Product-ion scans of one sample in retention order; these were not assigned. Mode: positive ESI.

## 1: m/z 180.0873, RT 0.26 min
87.937 172
97.958 282
101.950 174
105.948 147
107.965 134
109.972 154
114.952 152
115.971 349
123.959 242
124.975 316
125.969 146
132.963 238
133.981 999
134.980 534
136.929 177
141.970 732
142.986 506
143.982 301
144.988 139
146.973 142
150.975 470
159.979 212

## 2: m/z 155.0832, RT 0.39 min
82.055 114
82.982 127
101.044 117
109.042 169
110.020 159
110.050 662
111.012 295
111.031 129
111.063 114
111.987 114
113.963 127
118.995 117
119.054 590
127.006 213
128.059 155
129.023 999
129.058 135
131.058 189
133.015 187
140.036 124
147.033 849
148.034 120

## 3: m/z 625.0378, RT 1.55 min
331.953 24
393.971 39
413.978 25
415.972 20
455.986 30
475.995 40
477.989 52
540.005 124
541.009 34
558.015 47
622.028 999
623.031 314

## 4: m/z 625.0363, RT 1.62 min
289.945 21
331.954 25
351.960 23
393.970 42
413.977 31
415.974 22
455.986 34
475.991 36
477.988 58
478.991 23
540.005 167
541.008 46
558.016 40
622.028 999
623.031 366

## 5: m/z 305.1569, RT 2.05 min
119.047 71
128.052 78
129.110 106
132.043 78
133.064 121
146.062 183
149.019 72
159.054 72
171.036 85
194.937 88
198.085 88
216.989 79
220.031 75
221.014 75
224.899 105
231.069 77
234.884 78
235.109 85
247.101 71
257.915 72
288.171 75
305.159 999

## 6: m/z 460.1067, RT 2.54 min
85.026 95
163.023 93
180.068 98
186.121 90
196.066 223
197.894 87
215.016 93
224.055 999
225.061 98
260.104 99
275.056 89
280.047 92
283.036 95
287.058 92
298.049 108
299.973 102
307.098 109
319.062 89
319.172 92
353.187 89
367.086 111
378.102 96

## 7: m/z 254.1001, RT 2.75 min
74.930 148
87.045 570
91.044 144
94.035 125
95.050 125
98.975 615
101.042 166
112.075 127
115.061 190
147.042 129
150.018 176
151.060 166
164.909 200
172.097 762
175.038 160
178.048 332
179.053 192
180.065 372
193.043 261
206.980 140
208.063 999
224.030 146

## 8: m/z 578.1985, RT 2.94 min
84.081 55
132.071 47
137.047 47
152.071 51
153.054 47
157.077 129
164.034 79
172.093 100
181.037 357
196.061 999
197.064 136
203.082 402
204.082 51
224.059 88
225.064 155
255.111 61
256.080 77
307.123 50
325.118 57
326.125 59
342.141 81
373.056 53

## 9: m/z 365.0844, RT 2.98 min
95.083 139
97.030 149
109.026 147
109.067 127
116.986 125
132.048 137
165.026 127
169.045 127
193.069 133
200.017 137
201.009 180
219.021 129
237.030 152
237.156 143
242.939 137
261.076 166
271.041 409
279.085 143
279.130 149
291.057 127
321.093 147
365.083 999

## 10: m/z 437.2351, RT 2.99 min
97.027 26
98.982 24
158.974 68
168.958 47
176.983 36
178.981 25
182.975 20
182.999 22
186.965 40
196.977 18
198.970 59
214.984 29
216.979 62
232.994 21
233.994 21
234.990 127
235.992 22
253.004 25
259.985 19
311.028 45
435.220 159
437.235 999

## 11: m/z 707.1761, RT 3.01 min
271.040 45
321.092 127
322.090 21
365.084 999
366.088 155
367.086 45
367.143 31
493.278 43

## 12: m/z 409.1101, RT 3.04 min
102.058 76
112.114 76
116.063 78
120.998 92
132.089 88
139.084 85
152.110 78
163.083 73
172.096 122
189.019 92
221.090 85
233.083 170
253.090 79
285.111 77
288.130 88
298.048 85
327.160 88
335.083 78
363.105 100
389.198 76
407.226 999
409.108 571

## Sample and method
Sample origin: Bacillus subtilis with Zea mays
MS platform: maXis
Preparation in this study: Rhizosphere extracted with 80% methanol; maXis QTOF, C18 column, positive mode, 5 µL injection.
Study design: Bacillus subtilis and Bacillus pumilus were inoculated with maize seed coat in soil and agar, and the rhizosphere was extracted with 80% methanol. The design compares inoculated samples with an LB-only control and soil-and-agar background.
Run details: treatment: Bacillus subtilis inoculation; material: maize rhizosphere; extract: 80% methanol; method: C18 column, positive mode, maXis
Project: 2015 10 05 BacilliInteractions
Accession: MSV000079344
